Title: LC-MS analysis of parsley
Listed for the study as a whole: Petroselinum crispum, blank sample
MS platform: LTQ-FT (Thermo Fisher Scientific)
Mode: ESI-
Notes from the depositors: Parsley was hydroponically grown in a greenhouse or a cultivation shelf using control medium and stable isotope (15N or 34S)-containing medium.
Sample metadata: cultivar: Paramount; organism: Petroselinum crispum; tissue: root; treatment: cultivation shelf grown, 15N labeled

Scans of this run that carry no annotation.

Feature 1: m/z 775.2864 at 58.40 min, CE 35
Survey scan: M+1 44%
275.0061 (4);
291.1339 (2);
309.0898 (26);
315.2630 (5);
563.3033 (15);
607.3353 (4);
625.2073 (9);
639.2505 (100);
657.1477 (2);
743.2582 (5);
757.3899 (5)

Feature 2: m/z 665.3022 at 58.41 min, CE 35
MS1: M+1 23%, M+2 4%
212.9672 (4);
231.0477 (3);
256.1307 (3);
257.1154 (22);
275.0863 (100);
309.1831 (10);
389.3665 (41);
507.3303 (2);
589.3715 (4);
605.1941 (3);
615.3434 (11);
619.1107 (2);
621.2654 (3);
633.3489 (54);
647.3050 (8)

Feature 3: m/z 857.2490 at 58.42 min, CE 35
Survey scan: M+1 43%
546.4354 (4);
597.2656 (2);
599.2383 (3);
685.2260 (3);
703.2379 (5);
704.4708 (4);
767.5577 (2);
797.5561 (3);
811.8074 (2);
813.3317 (100);
814.3585 (59);
821.3896 (4);
839.3487 (16);
840.2958 (3);
848.4115 (2)

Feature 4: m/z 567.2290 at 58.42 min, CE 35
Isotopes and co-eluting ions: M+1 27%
209.0307 (3);
213.0957 (4);
227.1016 (3);
257.1690 (14);
269.0334 (16);
275.0722 (30);
291.1768 (11);
307.1963 (5);
309.1574 (29);
341.1309 (2);
353.2774 (8);
359.3862 (6);
363.3279 (2);
387.3336 (4);
390.9653 (2);
403.2698 (4);
421.3204 (100);
471.4299 (4);
479.2168 (7);
489.4373 (18);
505.2584 (15);
515.4434 (4);
523.2403 (9);
532.7914 (4);
533.3940 (9);
549.3691 (38)

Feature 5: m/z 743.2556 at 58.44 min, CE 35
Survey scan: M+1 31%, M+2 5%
233.1026 (4);
243.2151 (5);
259.1855 (3);
277.1028 (3);
291.2272 (2);
325.2519 (3);
328.4034 (2);
329.2605 (5);
355.1810 (8);
362.2473 (2);
363.1763 (13);
372.3776 (4);
373.1719 (13);
388.6644 (5);
389.3315 (8);
406.1765 (15);
407.2789 (100);
433.1682 (2);
450.3674 (7);
451.2025 (34);
484.1492 (2);
485.2236 (15);
699.3114 (3);
709.3930 (2);
724.5703 (6);
725.3897 (9)

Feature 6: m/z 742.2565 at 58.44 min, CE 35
275.3284 (5);
291.2318 (8);
309.0977 (28);
310.0997 (7);
325.2141 (5);
328.3116 (8);
354.2170 (8);
362.3167 (8);
372.2704 (13);
388.1996 (13);
406.2591 (100);
431.4547 (9);
449.4262 (4);
450.2941 (35);
465.2430 (6);
484.2952 (14);
565.1137 (5);
623.3623 (10);
624.3785 (5);
641.3063 (19);
680.3602 (4);
697.2645 (9);
698.3719 (9);
705.2768 (13);
706.3148 (5);
711.3160 (13);
723.3015 (52);
724.3552 (29)

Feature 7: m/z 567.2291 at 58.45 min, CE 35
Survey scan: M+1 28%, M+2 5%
180.9373 (3);
213.1474 (3);
227.0603 (3);
257.0247 (14);
269.1231 (18);
275.1266 (31);
291.1958 (10);
307.2602 (4);
309.2044 (21);
353.2951 (4);
359.1295 (6);
387.3478 (3);
403.3741 (5);
421.3270 (100);
461.2447 (2);
471.4764 (3);
479.2342 (5);
489.3991 (14);
505.2853 (15);
515.3317 (3);
523.5064 (6);
533.2078 (12);
549.3254 (34)

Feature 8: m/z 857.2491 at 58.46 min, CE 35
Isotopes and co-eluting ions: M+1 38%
599.3945 (3);
702.8104 (2);
767.3350 (3);
813.3099 (100);
814.4330 (21);
839.4291 (5)

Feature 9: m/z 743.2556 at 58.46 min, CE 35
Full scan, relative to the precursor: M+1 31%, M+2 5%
233.1055 (5);
243.2035 (9);
293.1542 (5);
329.2116 (10);
355.1384 (12);
363.3353 (16);
365.3098 (8);
373.1630 (12);
374.2198 (6);
375.2592 (6);
389.1753 (14);
390.2352 (8);
391.3229 (9);
406.0949 (6);
407.2213 (100);
408.2477 (67);
409.2474 (64);
451.1836 (31);
452.1568 (23);
453.2914 (27);
486.2094 (11);
487.2473 (15);
667.1121 (5);
683.5635 (5);
700.2599 (7);
701.4593 (24);
726.5720 (15);
727.3997 (25)

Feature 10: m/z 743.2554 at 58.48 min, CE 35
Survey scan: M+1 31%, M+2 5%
233.0677 (4);
243.0814 (5);
259.0988 (3);
277.1417 (3);
291.2396 (3);
325.2919 (3);
329.2661 (6);
355.2338 (7);
363.1573 (12);
372.4368 (2);
373.3147 (13);
388.3203 (2);
389.1730 (12);
406.1926 (8);
407.1906 (100);
433.2837 (4);
450.3275 (5);
451.1637 (35);
485.2208 (10);
699.3835 (3);
709.3945 (3);
724.5161 (3);
725.3087 (11)

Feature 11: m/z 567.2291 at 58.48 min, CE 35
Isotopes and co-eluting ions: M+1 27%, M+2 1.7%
181.0434 (4);
213.1191 (5);
227.0792 (5);
257.1510 (13);
269.1769 (18);
275.1174 (28);
291.2269 (19);
307.1761 (4);
309.1500 (26);
353.2194 (8);
359.2574 (10);
403.4093 (3);
413.1952 (3);
417.0123 (3);
421.2083 (100);
422.3305 (3);
461.4148 (2);
479.2349 (4);
489.3271 (11);
505.3789 (6);
523.2983 (4);
533.3211 (12);
548.4532 (3);
549.2825 (26)

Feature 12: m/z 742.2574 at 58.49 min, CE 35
242.0222 (5);
291.2309 (3);
309.1508 (19);
310.2575 (5);
325.3559 (3);
328.3105 (6);
354.0844 (8);
362.2792 (14);
372.2188 (14);
388.2637 (16);
405.4142 (9);
406.2228 (100);
413.0648 (3);
432.2432 (6);
449.2700 (4);
450.1941 (38);
466.2947 (3);
484.1980 (11);
623.2369 (7);
641.3490 (7);
680.3144 (3);
681.4019 (2);
698.3437 (4);
705.2938 (7);
706.0138 (4);
711.2573 (5);
723.2344 (22);
724.2453 (19)

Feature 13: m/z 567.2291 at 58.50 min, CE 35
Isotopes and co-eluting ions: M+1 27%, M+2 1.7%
181.0465 (9);
227.0721 (6);
257.0874 (11);
258.0098 (13);
269.0940 (15);
270.2126 (11);
275.2212 (40);
276.0855 (20);
291.2728 (16);
292.3154 (14);
307.0247 (7);
309.1181 (36);
310.1550 (22);
353.2418 (8);
359.3057 (7);
360.3674 (13);
421.3497 (74);
422.2864 (100);
446.3751 (5);
472.3899 (5);
480.1403 (9);
490.3148 (14);
506.4864 (19);
524.2556 (12);
532.1142 (5);
534.2002 (19);
549.3008 (6);
550.3624 (83)

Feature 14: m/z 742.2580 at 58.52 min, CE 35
232.0874 (3);
242.1817 (4);
291.2222 (5);
309.1625 (13);
310.2234 (4);
325.1930 (4);
328.2762 (5);
354.1758 (7);
362.2615 (9);
372.2311 (13);
388.1145 (13);
405.3619 (11);
406.3023 (100);
431.1617 (3);
432.1783 (4);
449.2968 (3);
450.2563 (40);
484.1798 (14);
565.3655 (2);
623.3039 (3);
641.3615 (5);
680.0790 (2);
690.2936 (2);
698.3145 (5);
705.3922 (2);
708.2735 (3);
723.3160 (15);
724.2767 (18)

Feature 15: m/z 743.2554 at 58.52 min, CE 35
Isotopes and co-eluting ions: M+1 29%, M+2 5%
233.1298 (6);
243.1812 (10);
293.2148 (6);
329.2371 (11);
355.2017 (12);
356.2288 (9);
363.1869 (17);
364.1718 (11);
365.2437 (6);
373.1556 (19);
374.1923 (12);
389.1066 (14);
390.2294 (11);
391.2134 (12);
406.4983 (8);
407.2400 (100);
408.2538 (65);
409.2797 (63);
433.2354 (8);
451.1999 (38);
452.2017 (28);
453.2837 (31);
485.2086 (8);
486.1854 (8);
487.2095 (15);
701.2894 (19);
726.1856 (14);
727.2176 (24)

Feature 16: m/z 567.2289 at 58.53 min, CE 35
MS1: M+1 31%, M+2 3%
181.1735 (6);
226.8912 (6);
257.0666 (16);
257.9404 (6);
269.1360 (18);
270.1521 (19);
275.0338 (63);
276.1973 (25);
291.0696 (14);
292.2007 (16);
307.2343 (8);
309.1379 (30);
310.2749 (10);
353.0129 (7);
354.3210 (9);
404.3207 (8);
421.2405 (50);
422.2566 (100);
480.1724 (8);
489.3920 (6);
490.3577 (13);
506.3717 (26);
524.3459 (13);
532.2917 (5);
533.3373 (7);
534.3559 (10);
549.9778 (39);
550.6536 (6)

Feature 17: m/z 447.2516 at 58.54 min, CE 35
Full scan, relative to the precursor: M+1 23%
279.2733 (100)

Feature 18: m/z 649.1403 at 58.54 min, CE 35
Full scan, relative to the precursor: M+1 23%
257.0029 (5);
259.2287 (3);
275.1581 (20);
309.1444 (2);
311.0459 (4);
329.2974 (4);
331.1360 (6);
373.2975 (10);
399.4072 (3);
417.0925 (4);
526.1577 (3);
527.1578 (2);
553.3195 (2);
568.8244 (3);
584.7254 (7);
603.2139 (10);
604.1230 (3);
605.2556 (100);
609.3716 (4);
617.1677 (3);
622.9370 (6);
627.0438 (4);
630.3359 (2);
631.3139 (7);
633.3536 (19)

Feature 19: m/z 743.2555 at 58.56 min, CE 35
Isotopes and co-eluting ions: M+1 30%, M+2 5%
233.0431 (3);
243.0999 (4);
259.0547 (4);
291.2635 (4);
325.1436 (3);
326.2554 (3);
329.1167 (8);
330.2749 (2);
355.0858 (7);
356.1873 (4);
363.2001 (12);
364.1581 (5);
373.2555 (12);
374.2101 (3);
389.1520 (12);
390.2399 (5);
407.1448 (100);
408.1633 (40);
433.1203 (6);
451.0652 (44);
452.1908 (17);
467.2910 (3);
485.1602 (16);
486.2720 (4);
699.3907 (3);
700.3599 (4);
725.2380 (8);
726.2540 (8)

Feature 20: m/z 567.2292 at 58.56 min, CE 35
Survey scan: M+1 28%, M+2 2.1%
181.1458 (11);
227.0956 (7);
257.0998 (22);
258.1540 (11);
269.0788 (25);
270.1139 (13);
275.0805 (56);
276.0363 (31);
291.1531 (8);
292.3253 (18);
309.1715 (25);
310.0906 (11);
404.2998 (13);
421.2098 (100);
422.4124 (76);
439.6517 (8);
445.9543 (7);
462.2203 (6);
480.3103 (8);
490.2961 (25);
505.2997 (8);
506.5190 (24);
523.9437 (18);
533.0193 (7);
533.7052 (7);
534.4682 (10);
549.3492 (14);
550.2778 (66)

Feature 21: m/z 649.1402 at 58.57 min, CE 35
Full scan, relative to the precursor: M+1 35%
256.0677 (3);
275.1456 (31);
277.1745 (3);
397.1440 (2);
399.2735 (8);
415.1641 (3);
417.3200 (3);
531.2250 (3);
539.8554 (5);
554.7125 (3);
561.5520 (2);
563.1407 (3);
568.1115 (5);
588.3739 (7);
597.9522 (3);
603.0840 (7);
605.2857 (100);
630.0151 (3);
630.9770 (9);
632.9473 (2)

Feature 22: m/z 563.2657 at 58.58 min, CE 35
269.1080 (81);
311.2301 (3);
431.1754 (12);
475.3017 (4);
476.6607 (2);
477.3438 (33);
519.3055 (100)

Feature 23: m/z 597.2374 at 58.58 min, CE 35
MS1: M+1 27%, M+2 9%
178.8579 (2);
180.9449 (14);
213.0445 (14);
231.1938 (3);
255.1696 (6);
256.1659 (4);
257.0505 (66);
259.2882 (8);
274.1103 (3);
275.1102 (100);
303.2082 (2);
357.2782 (3);
361.3264 (2);
373.2505 (2);
466.8921 (2);
467.5007 (26);
477.2904 (3);
525.2706 (3);
534.8350 (4);
537.4825 (9);
539.3787 (3);
541.2853 (5);
551.0301 (6);
552.0256 (3);
553.3814 (6);
561.4102 (5);
576.5757 (6);
579.3181 (25)

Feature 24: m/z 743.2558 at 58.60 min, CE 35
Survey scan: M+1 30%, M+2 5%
243.0484 (6);
259.0282 (5);
277.1299 (3);
292.2635 (4);
329.2588 (6);
330.2723 (5);
355.1737 (11);
356.1736 (4);
363.2371 (13);
364.2602 (11);
373.2440 (10);
374.3427 (11);
389.2834 (11);
390.1633 (11);
406.1208 (4);
407.1917 (100);
408.2922 (84);
433.0010 (7);
434.3759 (4);
450.4090 (3);
451.2665 (34);
452.2234 (38);
468.1592 (4);
485.2166 (13);
486.2238 (16);
700.1814 (6);
725.2418 (4);
726.3365 (18)

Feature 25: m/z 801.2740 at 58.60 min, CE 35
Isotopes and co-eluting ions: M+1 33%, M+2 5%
257.1622 (10);
291.2423 (11);
309.1161 (8);
327.1517 (10);
345.2657 (6);
379.1624 (38);
413.2402 (6);
421.1713 (8);
447.2077 (6);
457.3360 (15);
465.4196 (5);
473.2496 (7);
475.3619 (12);
491.1801 (52);
492.2211 (8);
508.4503 (10);
509.2498 (100);
510.3483 (16);
525.2059 (11);
543.2464 (36);
544.3534 (8);
647.3594 (7);
671.2516 (15);
749.3477 (19);
767.3757 (15);
768.4435 (6);
783.2909 (47);
784.4120 (18)

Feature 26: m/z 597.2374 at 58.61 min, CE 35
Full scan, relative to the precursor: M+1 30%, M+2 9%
172.2178 (3);
181.0765 (15);
187.1587 (4);
213.1301 (14);
255.2291 (5);
256.2733 (8);
257.0108 (73);
259.1154 (9);
273.2149 (6);
275.1341 (100);
283.1046 (3);
309.1133 (3);
321.1214 (11);
322.1543 (3);
323.0700 (3);
401.0325 (10);
410.7510 (8);
467.2857 (33);
487.0468 (3);
493.0323 (4);
505.0309 (3);
537.1329 (4);
539.0960 (7);
553.3170 (9);
565.1557 (3);
574.1531 (3);
578.6744 (23);
579.3719 (40)

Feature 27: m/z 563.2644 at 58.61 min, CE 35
269.0607 (79);
431.2369 (11);
443.2858 (3);
477.3424 (35);
519.3273 (100);
533.2907 (2)

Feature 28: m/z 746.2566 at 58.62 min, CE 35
243.2276 (20);
259.0497 (12);
326.3708 (12);
329.1852 (23);
355.3604 (24);
365.1905 (12);
372.8370 (22);
390.0974 (13);
391.2550 (16);
392.3983 (17);
407.2938 (100);
408.3080 (87);
409.1389 (47);
410.3096 (47);
451.1709 (28);
452.4525 (37);
453.3317 (34);
454.2686 (16);
486.4110 (11);
488.0770 (14);
635.9926 (10);
683.8462 (13);
699.8262 (14);
702.3914 (32);
710.0599 (12);
711.6721 (15);
714.3790 (15);
728.2747 (48)

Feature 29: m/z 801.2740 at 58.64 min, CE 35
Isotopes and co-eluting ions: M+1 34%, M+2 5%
257.1556 (11);
291.1948 (11);
309.0952 (7);
327.1992 (10);
379.1946 (44);
380.1896 (6);
413.2979 (7);
421.1857 (6);
447.2303 (7);
457.2424 (17);
465.3972 (6);
473.3519 (9);
475.4081 (9);
491.2148 (52);
492.2018 (12);
509.1917 (100);
510.1879 (24);
525.1656 (12);
543.1929 (41);
544.1878 (9);
647.2049 (7);
671.3420 (13);
749.3003 (16);
750.2331 (11);
767.3245 (18);
768.4277 (8);
783.2617 (48);
784.3238 (29)

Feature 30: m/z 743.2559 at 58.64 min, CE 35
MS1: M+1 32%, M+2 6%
233.1236 (7);
243.2755 (7);
259.0412 (5);
291.3314 (3);
311.0313 (3);
329.2474 (6);
355.3828 (8);
356.3016 (4);
363.1741 (16);
364.3084 (9);
373.2482 (16);
374.2337 (7);
389.1363 (11);
390.3047 (8);
406.5013 (13);
407.2187 (100);
408.1856 (51);
433.2953 (5);
451.1215 (50);
452.2448 (19);
467.2078 (3);
468.2592 (3);
485.1511 (13);
486.2573 (7);
699.3170 (3);
700.3589 (6);
725.2786 (7);
726.2255 (19)

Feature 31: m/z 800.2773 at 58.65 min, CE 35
256.1298 (8);
290.0748 (11);
291.2284 (9);
308.1905 (7);
344.0572 (7);
378.1132 (46);
379.2567 (14);
438.2954 (8);
446.1823 (9);
456.1923 (14);
472.2571 (8);
474.2273 (13);
489.3606 (12);
490.2766 (59);
507.2439 (28);
508.2897 (100);
509.3868 (8);
541.2439 (10);
542.2974 (38);
646.3578 (10);
669.3536 (9);
670.4089 (17);
748.2376 (30);
755.5388 (15);
756.6129 (8);
766.3405 (22);
781.4749 (27);
782.3871 (60)

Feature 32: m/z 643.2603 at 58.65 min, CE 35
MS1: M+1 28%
513.3132 (3);
599.4631 (100);
625.2782 (3)

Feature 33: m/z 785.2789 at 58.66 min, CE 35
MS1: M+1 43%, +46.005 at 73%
257.0545 (7);
290.9607 (11);
309.2171 (5);
327.1832 (11);
378.2164 (4);
379.1661 (32);
395.1871 (7);
413.2745 (5);
420.9529 (5);
447.1899 (3);
457.2402 (11);
473.1243 (3);
475.2240 (9);
490.1909 (6);
491.1721 (30);
508.0441 (9);
509.2036 (44);
621.3002 (4);
655.3568 (19);
663.4916 (9);
689.3083 (5);
707.4151 (5);
715.4324 (5);
733.3608 (63);
741.4568 (8);
751.3531 (56);
766.1194 (5);
767.2728 (100)

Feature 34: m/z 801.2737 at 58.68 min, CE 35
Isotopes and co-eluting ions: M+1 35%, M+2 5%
257.0973 (8);
291.1144 (13);
309.2607 (8);
327.2306 (8);
379.2224 (35);
395.2547 (5);
413.2188 (5);
439.0212 (5);
447.2626 (8);
457.3112 (13);
473.2061 (7);
475.2294 (9);
491.2167 (47);
492.2719 (7);
509.1691 (100);
510.2457 (17);
525.1430 (13);
542.1144 (5);
543.2636 (33);
544.2872 (5);
647.2492 (7);
671.2687 (18);
749.3101 (18);
757.3923 (5);
767.2913 (20);
768.3829 (5);
783.2684 (51);
784.3417 (15)

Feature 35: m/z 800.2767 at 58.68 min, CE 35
290.2057 (9);
308.3196 (8);
326.1893 (8);
378.1386 (37);
386.2197 (9);
412.3655 (8);
446.3112 (9);
456.3372 (14);
464.3405 (12);
472.2582 (9);
474.2926 (12);
490.2673 (56);
491.2665 (8);
507.2426 (17);
508.2181 (100);
509.2616 (9);
524.2073 (12);
541.5878 (15);
542.3677 (29);
646.3593 (7);
670.3802 (11);
704.5248 (10);
748.3896 (32);
755.4905 (24);
756.3861 (8);
766.1699 (21);
781.4319 (37);
782.4380 (57)

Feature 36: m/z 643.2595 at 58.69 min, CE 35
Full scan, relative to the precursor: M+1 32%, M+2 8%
513.4703 (2);
599.4417 (100)

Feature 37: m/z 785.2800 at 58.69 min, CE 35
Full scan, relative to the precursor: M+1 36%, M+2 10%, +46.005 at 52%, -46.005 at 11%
257.0369 (6);
283.0810 (4);
291.1202 (12);
309.0976 (5);
327.2707 (7);
379.2642 (20);
387.0624 (3);
413.2880 (6);
447.3567 (4);
457.3044 (10);
465.2550 (3);
475.3792 (6);
490.1109 (6);
491.1453 (38);
507.5786 (3);
508.5812 (14);
509.2560 (63);
511.2671 (4);
655.3241 (27);
663.4226 (10);
675.4470 (4);
689.4535 (14);
707.4601 (4);
733.3754 (62);
741.3920 (5);
749.3045 (4);
751.3573 (50);
767.2389 (100)

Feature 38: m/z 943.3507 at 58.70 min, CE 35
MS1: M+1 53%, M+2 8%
275.1183 (17);
309.1969 (10);
357.1113 (3);
391.3386 (13);
417.0093 (2);
633.3340 (6);
666.4341 (5);
667.2972 (100);
668.3773 (3);
812.5584 (5);
813.3499 (28);
925.4584 (16)

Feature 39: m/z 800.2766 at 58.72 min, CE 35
256.1479 (7);
291.1741 (11);
308.1263 (7);
326.1473 (15);
378.0954 (35);
379.2049 (13);
412.3813 (10);
420.2993 (6);
438.2888 (12);
446.3051 (14);
456.2354 (19);
472.2458 (15);
474.4571 (12);
490.3182 (43);
491.3939 (10);
506.9974 (18);
508.2499 (100);
509.3833 (12);
524.1243 (17);
542.2980 (40);
646.4750 (7);
670.4565 (15);
748.4485 (20);
755.3592 (24);
756.3412 (8);
766.3059 (21);
781.3428 (28);
782.4034 (65)

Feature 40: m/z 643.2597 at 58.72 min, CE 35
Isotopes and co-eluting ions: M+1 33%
599.3438 (100)

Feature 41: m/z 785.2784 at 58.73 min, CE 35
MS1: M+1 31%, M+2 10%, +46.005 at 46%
257.2454 (13);
291.1384 (15);
309.2632 (12);
327.1995 (6);
361.1210 (5);
378.6547 (11);
379.3400 (42);
387.2771 (10);
395.3121 (9);
413.2709 (8);
457.2520 (14);
475.2853 (11);
490.1819 (11);
491.2734 (63);
508.2580 (18);
509.1936 (100);
655.3824 (35);
663.3900 (9);
689.4196 (18);
715.3273 (8);
732.7297 (20);
733.3839 (57);
741.2006 (8);
749.3347 (11);
750.4083 (11);
751.4592 (74);
766.7564 (45);
767.4786 (95)

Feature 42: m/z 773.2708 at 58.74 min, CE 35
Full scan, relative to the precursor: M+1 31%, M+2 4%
269.1292 (23);
275.3126 (7);
309.1152 (15);
467.3013 (7);
503.2365 (18);
535.2836 (7);
545.2677 (31);
563.3792 (13);
587.4990 (14);
597.4052 (34);
599.3101 (51);
611.2559 (6);
623.2635 (24);
625.0443 (6);
641.3858 (32);
655.2881 (72);
672.8378 (9);
673.4445 (83);
695.1473 (10);
711.4279 (9);
713.1675 (11);
723.4438 (19);
728.8400 (13);
733.5046 (6);
736.6769 (11);
737.3937 (26);
741.3260 (66);
755.2689 (100)

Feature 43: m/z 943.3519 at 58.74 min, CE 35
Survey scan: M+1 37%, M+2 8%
275.2886 (15);
309.1467 (5);
357.2897 (2);
360.6642 (5);
373.1021 (2);
391.3516 (23);
633.4793 (8);
665.9431 (3);
667.2990 (100);
668.3347 (3);
813.2958 (19);
899.3196 (7);
907.1845 (2);
925.1923 (20)

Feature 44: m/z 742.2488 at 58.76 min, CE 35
275.0913 (4);
291.1327 (4);
308.2104 (4);
309.1648 (18);
310.2399 (5);
362.1923 (6);
372.2641 (5);
388.2657 (7);
406.1895 (43);
432.3550 (7);
450.2137 (13);
484.1527 (7);
536.3705 (5);
567.3139 (6);
568.4677 (5);
579.7637 (6);
580.4787 (7);
623.5535 (14);
624.3093 (58);
641.4533 (19);
642.3091 (100);
646.5346 (3);
662.0881 (6);
680.3377 (11);
697.6158 (5);
698.3560 (9);
708.6258 (3);
723.9763 (31)

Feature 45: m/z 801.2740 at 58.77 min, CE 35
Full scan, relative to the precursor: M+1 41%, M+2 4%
257.1087 (13);
291.1924 (16);
309.2537 (11);
327.2184 (11);
379.2404 (41);
380.2408 (17);
381.1364 (12);
413.2683 (10);
447.3181 (16);
457.1625 (11);
458.2112 (13);
491.2039 (34);
492.1642 (34);
493.2645 (11);
508.3986 (11);
509.2267 (100);
510.2288 (81);
511.2640 (26);
543.2449 (29);
544.2302 (35);
545.2506 (16);
672.3259 (21);
750.2676 (30);
751.3109 (17);
766.3202 (12);
768.2993 (24);
784.2922 (84);
785.3447 (40)

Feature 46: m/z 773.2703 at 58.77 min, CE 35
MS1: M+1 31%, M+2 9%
269.2130 (13);
309.2045 (18);
403.1348 (7);
497.3354 (13);
519.4044 (8);
545.2764 (60);
563.2039 (23);
565.2728 (17);
593.4124 (7);
597.1426 (20);
597.7619 (8);
599.3177 (49);
605.3915 (8);
611.2757 (8);
623.3049 (21);
625.4056 (16);
641.2647 (36);
655.2253 (65);
673.2913 (88);
709.5755 (9);
713.2287 (15);
723.5517 (13);
727.2800 (11);
729.3530 (21);
731.4493 (12);
737.3364 (10);
741.1182 (74);
755.2728 (100)

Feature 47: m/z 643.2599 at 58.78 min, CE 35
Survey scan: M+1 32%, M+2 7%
499.0408 (2);
515.5018 (4);
599.5820 (11);
600.4690 (100)

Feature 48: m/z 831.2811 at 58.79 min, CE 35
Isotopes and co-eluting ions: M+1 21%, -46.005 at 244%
257.0367 (6);
309.2051 (5);
345.0088 (4);
355.1168 (3);
360.8680 (6);
378.1179 (4);
379.1696 (18);
457.0634 (12);
474.8688 (8);
490.3621 (3);
491.3451 (16);
509.1826 (68);
669.2661 (3);
683.4352 (3);
700.4293 (9);
701.3104 (18);
721.1469 (4);
751.2028 (4);
755.1582 (9);
779.4122 (13);
781.1638 (10);
787.3439 (100);
797.2596 (6);
798.5414 (9);
799.3463 (51);
811.0740 (4);
812.3488 (12);
813.2674 (47)

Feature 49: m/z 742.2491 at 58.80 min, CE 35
257.2162 (3);
275.2786 (3);
276.1885 (3);
309.0647 (14);
310.2230 (7);
362.3464 (3);
372.3804 (6);
388.2525 (5);
404.2567 (3);
406.1286 (18);
450.2265 (6);
466.1485 (3);
484.2614 (6);
536.3820 (4);
566.9617 (4);
568.2479 (12);
580.4069 (4);
605.4254 (3);
623.2369 (9);
624.4329 (68);
641.2548 (11);
642.4112 (100);
680.1489 (6);
698.3135 (16);
706.2938 (8);
714.4357 (3);
723.6414 (15);
724.3719 (22)

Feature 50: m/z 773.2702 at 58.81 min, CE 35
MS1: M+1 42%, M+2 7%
269.2723 (9);
270.2543 (6);
291.0842 (5);
309.1743 (19);
372.2212 (6);
405.2899 (6);
544.3335 (4);
545.2219 (37);
597.4362 (22);
599.3425 (17);
623.2326 (14);
625.4891 (4);
637.4102 (8);
641.4415 (16);
655.2329 (55);
658.8815 (5);
672.7565 (9);
673.3762 (100);
711.6599 (7);
723.4376 (10);
727.3115 (4);
729.2463 (13);
731.4189 (9);
737.3720 (7);
741.0095 (52);
741.6341 (12);
755.2302 (56);
765.0406 (5)

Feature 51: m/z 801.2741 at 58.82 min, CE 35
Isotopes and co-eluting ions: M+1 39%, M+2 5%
257.2328 (14);
290.9395 (18);
301.1478 (27);
309.0682 (20);
327.2430 (24);
379.0953 (22);
380.2162 (31);
457.2340 (16);
475.1473 (22);
491.1953 (40);
492.2515 (37);
493.2460 (17);
508.1422 (16);
509.2271 (100);
510.2081 (91);
511.3453 (52);
543.3213 (35);
544.2817 (40);
545.1974 (20);
577.1649 (13);
672.2716 (16);
750.3947 (17);
751.2404 (25);
768.3629 (27);
769.3898 (29);
780.9954 (17);
784.2316 (78);
785.3419 (76)
